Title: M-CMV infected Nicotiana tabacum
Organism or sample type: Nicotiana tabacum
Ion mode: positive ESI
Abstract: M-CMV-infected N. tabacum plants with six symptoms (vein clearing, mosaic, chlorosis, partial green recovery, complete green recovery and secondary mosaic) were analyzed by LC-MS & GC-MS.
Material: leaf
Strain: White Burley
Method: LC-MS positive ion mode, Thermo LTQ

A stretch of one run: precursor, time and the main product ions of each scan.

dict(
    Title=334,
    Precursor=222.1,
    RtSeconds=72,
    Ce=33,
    productMz=[112.9, 169.0, 186.8, 204.0, 204.9],
    RelativeIntensity=[97, 120, 1000, 95, 149]
)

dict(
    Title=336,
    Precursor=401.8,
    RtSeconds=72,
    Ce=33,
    productMz=[123.1, 163.0, 193.2, 205.1, 209.9, 210.5, 215.1, 223.2, 277.5, 301.2, 305.8, 309.2, 326.9, 340.9, 356.8, 358.1, 365.5, 367.2, 383.1, 384.5, 385.2, 386.1],
    RelativeIntensity=[112, 145, 148, 124, 1000, 93, 479, 122, 96, 172, 119, 84, 90, 130, 210, 149, 88, 85, 555, 504, 667, 93]
)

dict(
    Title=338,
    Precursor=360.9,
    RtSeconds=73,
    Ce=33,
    productMz=[130.0, 147.2, 163.2, 213.2, 219.0, 245.3, 259.4, 263.5, 264.1, 286.8, 317.0, 323.8, 324.7, 328.9, 333.2, 337.9, 338.9, 342.4, 343.3, 344.1, 350.8, 351.5],
    RelativeIntensity=[82, 113, 1000, 134, 129, 106, 75, 112, 93, 122, 71, 244, 562, 284, 249, 419, 73, 528, 368, 76, 345, 105]
)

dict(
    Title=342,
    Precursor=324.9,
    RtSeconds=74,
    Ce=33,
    productMz=[163.2, 210.0, 277.3, 288.8, 291.8, 292.8, 306.4, 307.1, 308.1, 315.7],
    RelativeIntensity=[1000, 64, 42, 67, 187, 80, 246, 222, 68, 57]
)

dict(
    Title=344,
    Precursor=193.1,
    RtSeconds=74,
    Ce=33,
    productMz=[147.0, 174.8],
    RelativeIntensity=[71, 1000]
)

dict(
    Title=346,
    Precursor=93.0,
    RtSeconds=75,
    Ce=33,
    productMz=[74.9, 82.9, 93.3],
    RelativeIntensity=[77, 23, 1000]
)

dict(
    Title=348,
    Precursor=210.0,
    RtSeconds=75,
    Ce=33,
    productMz=[175.0, 192.9],
    RelativeIntensity=[61, 1000]
)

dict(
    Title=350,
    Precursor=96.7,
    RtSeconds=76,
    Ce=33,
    productMz=[54.6, 68.8, 96.9],
    RelativeIntensity=[12, 11, 1000]
)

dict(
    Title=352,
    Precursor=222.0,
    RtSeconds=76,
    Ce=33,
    productMz=[113.0, 169.0, 186.8, 204.1, 204.9],
    RelativeIntensity=[78, 103, 1000, 107, 155]
)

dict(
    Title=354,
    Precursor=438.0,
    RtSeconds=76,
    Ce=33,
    productMz=[394.1],
    RelativeIntensity=[1000]
)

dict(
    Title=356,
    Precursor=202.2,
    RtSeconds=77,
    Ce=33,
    productMz=[61.8, 101.9, 146.0],
    RelativeIntensity=[81, 1000, 100]
)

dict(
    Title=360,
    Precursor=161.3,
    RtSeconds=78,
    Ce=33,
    productMz=[73.9, 100.0, 118.0, 119.0, 125.0, 130.1, 131.9, 133.0, 142.1, 143.1, 144.1, 146.1, 159.0, 161.0],
    RelativeIntensity=[5, 11, 64, 14, 5, 9, 8, 6, 9, 27, 13, 12, 6, 1000]
)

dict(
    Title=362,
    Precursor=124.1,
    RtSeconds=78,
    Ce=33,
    productMz=[106.8, 124.0],
    RelativeIntensity=[1000, 96]
)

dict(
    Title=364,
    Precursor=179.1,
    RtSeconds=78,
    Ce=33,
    productMz=[130.0, 132.0, 133.0, 148.0, 161.0, 162.1],
    RelativeIntensity=[68, 1000, 63, 302, 54, 48]
)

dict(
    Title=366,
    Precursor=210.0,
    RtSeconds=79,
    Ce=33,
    productMz=[175.1, 192.9],
    RelativeIntensity=[59, 1000]
)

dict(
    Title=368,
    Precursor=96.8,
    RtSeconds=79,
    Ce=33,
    productMz=[68.9, 96.9],
    RelativeIntensity=[5, 1000]
)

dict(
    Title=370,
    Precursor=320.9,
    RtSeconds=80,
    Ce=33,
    productMz=[149.1, 159.1, 161.0, 162.0, 187.1, 188.0, 230.4, 257.8, 260.0, 274.1, 275.2, 276.1, 284.2, 285.5, 288.0, 289.2, 290.3, 293.1, 302.1, 303.3, 305.8, 312.3],
    RelativeIntensity=[135, 152, 883, 176, 719, 205, 214, 196, 130, 517, 519, 168, 218, 166, 354, 257, 171, 142, 388, 1000, 155, 116]
)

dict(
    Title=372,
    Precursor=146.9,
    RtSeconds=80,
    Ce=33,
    productMz=[73.8, 100.9, 106.0, 115.0, 118.2, 119.0, 127.8, 128.9, 129.9, 147.0],
    RelativeIntensity=[125, 70, 149, 55, 51, 81, 202, 404, 1000, 245]
)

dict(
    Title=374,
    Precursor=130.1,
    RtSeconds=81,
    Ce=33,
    productMz=[83.9, 110.9, 129.9],
    RelativeIntensity=[824, 52, 1000]
)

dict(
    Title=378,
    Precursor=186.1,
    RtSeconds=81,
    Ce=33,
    productMz=[139.9, 167.9, 169.0],
    RelativeIntensity=[248, 48, 1000]
)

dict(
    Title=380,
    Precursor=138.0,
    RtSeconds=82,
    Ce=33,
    productMz=[120.9],
    RelativeIntensity=[1000]
)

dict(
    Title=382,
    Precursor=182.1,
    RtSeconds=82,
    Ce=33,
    productMz=[135.9, 165.0],
    RelativeIntensity=[267, 1000]
)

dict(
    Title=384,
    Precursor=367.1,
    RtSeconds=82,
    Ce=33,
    productMz=[165.0, 169.0, 182.0, 186.1],
    RelativeIntensity=[120, 109, 932, 1000]
)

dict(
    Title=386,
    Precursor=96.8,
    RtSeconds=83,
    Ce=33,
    productMz=[68.9, 96.8],
    RelativeIntensity=[5, 1000]
)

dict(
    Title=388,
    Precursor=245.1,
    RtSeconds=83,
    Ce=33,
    productMz=[112.9],
    RelativeIntensity=[1000]
)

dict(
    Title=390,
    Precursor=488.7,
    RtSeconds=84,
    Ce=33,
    productMz=[245.0, 401.5, 443.1, 444.2, 469.0, 470.3, 471.3],
    RelativeIntensity=[1000, 40, 48, 105, 80, 65, 67]
)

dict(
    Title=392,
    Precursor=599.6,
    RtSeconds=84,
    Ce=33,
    productMz=[188.1, 219.0, 220.1, 257.1, 363.2, 437.5, 516.4, 517.4, 542.5, 543.5, 556.4, 557.5, 581.5],
    RelativeIntensity=[162, 1000, 113, 61, 68, 57, 515, 134, 599, 173, 191, 43, 81]
)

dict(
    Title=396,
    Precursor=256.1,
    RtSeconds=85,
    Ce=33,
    productMz=[239.0],
    RelativeIntensity=[1000]
)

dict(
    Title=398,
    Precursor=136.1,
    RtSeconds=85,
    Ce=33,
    productMz=[89.1, 119.0, 135.8],
    RelativeIntensity=[78, 1000, 234]
)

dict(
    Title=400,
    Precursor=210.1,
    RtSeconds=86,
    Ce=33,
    productMz=[175.0, 177.9, 192.9],
    RelativeIntensity=[58, 101, 1000]
)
